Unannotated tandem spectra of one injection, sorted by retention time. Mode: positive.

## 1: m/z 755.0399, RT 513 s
115.076	151
117.090	467
157.122	226
175.133	999
184.073	643
186.124	515
233.174	750
273.190	238
291.221	290
313.202	323
331.206	189
389.254	161
390.254	158
445.277	202
447.291	305
448.293	182
505.332	388
563.378	175
621.418	230
679.451	243
737.499	234
738.519	148

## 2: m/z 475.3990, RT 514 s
107.090	47
139.022	64
149.057	52
151.078	66
155.019	331
156.020	70
167.069	217
168.073	48
171.012	999
172.013	111
173.009	99
180.079	46
203.107	73
207.099	111
223.113	65
228.992	47
247.007	55
251.048	71
281.103	49
305.205	50
431.354	140
473.337	57

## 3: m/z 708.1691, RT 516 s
167.055	113
169.050	41
223.065	86
224.066	53
225.057	107
227.048	50
286.008	43
287.009	41
299.060	106
300.061	96
301.060	111
355.068	78
356.071	115
357.068	244
358.066	133
359.027	95
359.063	59
360.028	55
361.026	108
362.026	50
431.084	41
708.169	999

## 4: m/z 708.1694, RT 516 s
167.056	59
223.064	103
224.064	56
225.058	93
285.011	54
287.005	66
299.063	113
300.059	91
301.059	126
355.068	85
356.071	94
357.068	194
358.067	131
359.026	57
359.068	43
360.030	52
361.027	102
362.028	59
363.026	44
374.096	48
431.088	39
708.170	999

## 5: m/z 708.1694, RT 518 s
223.063	46
224.064	27
225.058	37
285.009	30
287.008	29
299.062	45
300.062	34
301.060	52
302.061	24
355.070	56
356.070	69
357.068	106
358.068	60
359.028	27
359.065	24
360.028	26
361.026	58
362.026	31
373.099	23
431.088	22
432.087	22
708.168	999

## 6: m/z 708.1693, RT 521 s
223.063	86
224.063	54
225.060	70
226.044	51
285.008	69
286.012	44
287.006	60
299.060	105
300.063	99
301.060	123
355.073	73
356.069	105
357.068	190
358.070	117
359.029	82
359.065	52
360.031	76
361.025	144
362.025	57
431.090	45
432.088	43
708.169	999

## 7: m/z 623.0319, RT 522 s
287.948	47
289.942	77
290.927	48
291.938	50
329.958	54
331.954	122
351.959	98
353.955	53
373.965	44
393.970	262
413.977	159
415.974	139
455.987	208
457.983	64
475.993	242
477.989	409
478.989	46
540.005	999
541.010	114
558.016	345
559.021	48
623.031	984

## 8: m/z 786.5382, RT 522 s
117.092	116
175.133	117
184.072	94
186.124	89
206.140	29
215.144	57
233.174	139
234.178	36
244.165	51
273.188	31
291.215	73
389.250	74
447.293	65
505.330	41
563.376	41
621.419	31
679.458	38
737.494	32
783.191	53
784.192	42
784.566	38
786.540	999

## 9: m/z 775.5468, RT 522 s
115.075	245
117.091	754
157.122	174
175.132	999
184.072	252
186.123	198
223.063	235
233.174	914
234.178	175
291.219	261
299.061	221
313.196	261
355.071	518
356.069	232
359.026	160
371.100	472
389.251	505
429.088	195
447.290	360
505.333	231
563.375	184
621.418	176

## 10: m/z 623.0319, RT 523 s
269.937	43
287.947	39
289.943	64
291.939	39
329.957	53
331.953	123
333.949	50
351.960	77
352.951	38
353.953	46
393.970	231
413.977	150
415.972	156
455.987	201
457.982	65
475.993	220
477.989	404
478.989	44
540.005	999
541.007	107
558.016	340
623.031	895

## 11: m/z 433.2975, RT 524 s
165.058	103
167.069	252
179.000	150
182.997	71
194.994	107
197.011	466
198.011	153
198.991	178
213.006	683
214.984	242
217.000	262
229.002	692
230.001	136
231.017	346
232.997	767
233.995	90
247.012	999
248.012	197
248.998	178
267.091	154
281.108	92
433.296	120

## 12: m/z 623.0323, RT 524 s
269.937	41
289.943	69
291.937	64
329.959	44
331.953	125
333.950	53
351.959	87
353.955	47
373.964	50
393.969	236
395.965	61
413.976	163
415.972	152
455.987	190
457.983	61
475.993	231
477.989	374
478.986	46
540.006	999
541.008	143
558.017	334
623.031	874

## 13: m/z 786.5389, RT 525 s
115.076	119
117.091	283
167.055	102
175.131	325
184.074	349
186.122	185
215.145	230
233.173	224
291.219	101
313.198	85
331.210	114
389.248	172
447.291	147
505.330	107
563.374	67
594.936	89
621.421	146
679.459	121
737.499	107
783.179	131
784.186	139
786.536	999

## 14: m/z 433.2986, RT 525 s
151.075	110
167.071	128
178.999	125
194.996	105
197.011	435
198.012	102
198.991	246
210.988	93
213.006	672
214.004	111
214.986	263
217.001	241
229.001	678
230.002	131
231.016	263
232.997	567
233.997	91
247.012	999
248.014	150
248.991	123
267.086	121
281.108	115

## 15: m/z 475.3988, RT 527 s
137.006	64
151.074	126
153.004	68
155.019	155
165.055	116
167.071	297
171.014	999
172.014	117
189.022	50
193.085	67
205.121	55
207.104	75
208.102	56
216.999	78
221.115	54
232.993	55
239.112	97
247.013	199
431.361	85
432.358	67
433.294	57
473.341	91

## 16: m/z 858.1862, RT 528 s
167.056	93
223.063	147
224.061	67
225.045	52
299.061	113
300.063	67
301.059	105
302.059	55
355.071	160
356.069	158
357.068	191
358.066	108
359.028	107
361.027	93
371.100	51
373.090	54
375.080	49
431.087	61
432.093	50
855.206	59
856.201	47
858.188	999

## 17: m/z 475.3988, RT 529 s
151.074	110
155.020	281
156.017	64
161.106	61
165.056	58
167.069	537
168.075	59
171.013	999
172.015	58
179.071	86
181.083	70
185.139	81
193.087	129
197.014	97
203.103	85
207.101	151
213.009	58
223.119	82
239.113	103
247.014	147
431.351	181
473.345	103

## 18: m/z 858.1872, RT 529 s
132.098	64
167.053	65
223.063	98
224.059	94
225.061	82
298.076	63
299.060	157
300.061	158
301.058	83
355.071	162
356.067	97
357.073	159
359.029	173
359.061	65
360.029	71
361.025	209
362.030	96
417.037	76
429.081	100
594.944	68
856.205	83
858.185	999

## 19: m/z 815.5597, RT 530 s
117.091	196
175.133	275
184.073	95
186.123	142
215.147	49
233.176	308
239.094	108
273.191	42
291.217	117
299.062	103
313.204	48
355.069	161
356.071	82
359.033	67
360.026	38
371.239	36
389.246	59
429.281	57
795.536	36
813.082	41
813.578	60
815.561	999

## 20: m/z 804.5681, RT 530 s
115.073	72
117.091	508
157.124	86
175.133	999
176.135	105
184.072	104
186.124	184
233.176	736
234.178	108
291.217	304
313.199	156
331.211	98
349.262	76
389.251	123
429.283	98
447.292	101
448.295	66
487.329	69
563.380	80
621.420	87
795.543	77
802.171	85

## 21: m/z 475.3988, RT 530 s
121.013	103
151.076	163
155.019	267
165.055	107
165.093	67
167.069	340
168.072	95
171.014	999
173.016	71
179.072	75
189.093	128
193.088	106
207.105	108
221.117	84
223.114	97
229.002	58
239.111	79
247.009	60
413.343	72
431.351	150
473.350	140
475.401	80

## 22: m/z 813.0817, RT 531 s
117.091	575
175.133	999
176.133	97
184.070	87
186.122	582
215.144	179
233.175	735
234.177	100
244.169	193
255.160	102
273.185	111
291.218	471
292.221	88
299.060	81
331.207	90
355.068	264
389.257	149
429.283	102
447.292	159
505.334	150
563.377	125
679.461	96

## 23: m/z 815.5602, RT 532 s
115.076	78
117.092	252
157.122	63
167.055	48
175.133	218
184.074	95
186.123	161
215.146	74
233.174	224
239.096	111
291.217	84
299.062	118
313.199	40
355.067	104
356.073	45
389.251	105
447.290	45
505.337	85
563.374	73
621.418	65
737.490	41
815.561	999

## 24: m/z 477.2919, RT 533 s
147.115	65
151.076	41
155.019	25
165.054	22
167.070	91
171.013	116
179.066	20
193.086	23
207.101	34
253.042	999
254.046	90
271.054	82
309.105	412
310.108	77
327.113	31
365.166	189
366.173	40
431.346	23

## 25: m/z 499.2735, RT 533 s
109.106	30
121.014	74
137.005	48
153.005	96
155.017	186
157.012	52
171.014	999
172.015	139
172.114	29
173.008	91
191.062	27
196.136	31
223.117	84
239.115	53
240.115	47
391.305	58
392.306	30
456.323	29
475.401	61
476.405	30
497.378	86
499.272	567

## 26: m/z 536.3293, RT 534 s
167.056	77
223.064	476
224.066	137
225.042	999
226.045	225
227.038	119
253.043	932
254.045	137
271.050	92
282.278	62
283.030	64
285.009	113
299.061	428
300.061	140
301.054	63
309.104	991
310.108	131
327.118	109
359.025	131
365.168	774
366.171	235
421.227	126

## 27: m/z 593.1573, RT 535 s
167.055	281
223.063	308
225.043	469
226.044	67
239.094	301
240.095	56
266.998	65
268.979	56
281.051	117
285.010	498
286.009	94
299.062	999
300.063	201
301.060	84
303.021	192
344.975	68
355.069	536
356.070	131
357.067	76
373.081	55
418.995	191
419.995	69

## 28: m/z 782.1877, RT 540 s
167.055	101
223.064	165
224.066	70
225.058	75
285.010	67
287.007	74
299.063	138
300.064	148
301.059	139
355.069	239
356.071	182
357.068	241
358.068	88
359.027	82
359.068	65
360.029	91
361.025	109
362.027	77
371.103	81
373.097	97
375.080	64
782.188	999

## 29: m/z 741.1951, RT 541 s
149.044	94
167.055	438
168.055	46
225.042	217
239.094	342
240.095	60
281.052	106
285.010	91
299.061	999
300.062	256
301.060	130
341.017	58
344.977	161
345.976	44
355.070	146
359.028	513
360.029	157
361.026	75
415.037	208
416.037	73
417.034	48
429.089	60

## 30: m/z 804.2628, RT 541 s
149.045	204
167.055	927
223.060	254
225.041	200
239.097	545
241.089	161
299.063	999
300.063	475
301.062	235
355.070	938
356.073	196
359.031	430
360.027	245
361.021	156
371.102	282
374.079	167
415.039	204
429.089	176
430.095	153
594.936	235
595.935	196
596.936	168

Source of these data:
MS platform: maXis
Run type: blank
Method: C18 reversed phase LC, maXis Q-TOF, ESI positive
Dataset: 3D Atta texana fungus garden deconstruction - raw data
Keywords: Atta texana, Fungus-growing Atta texana
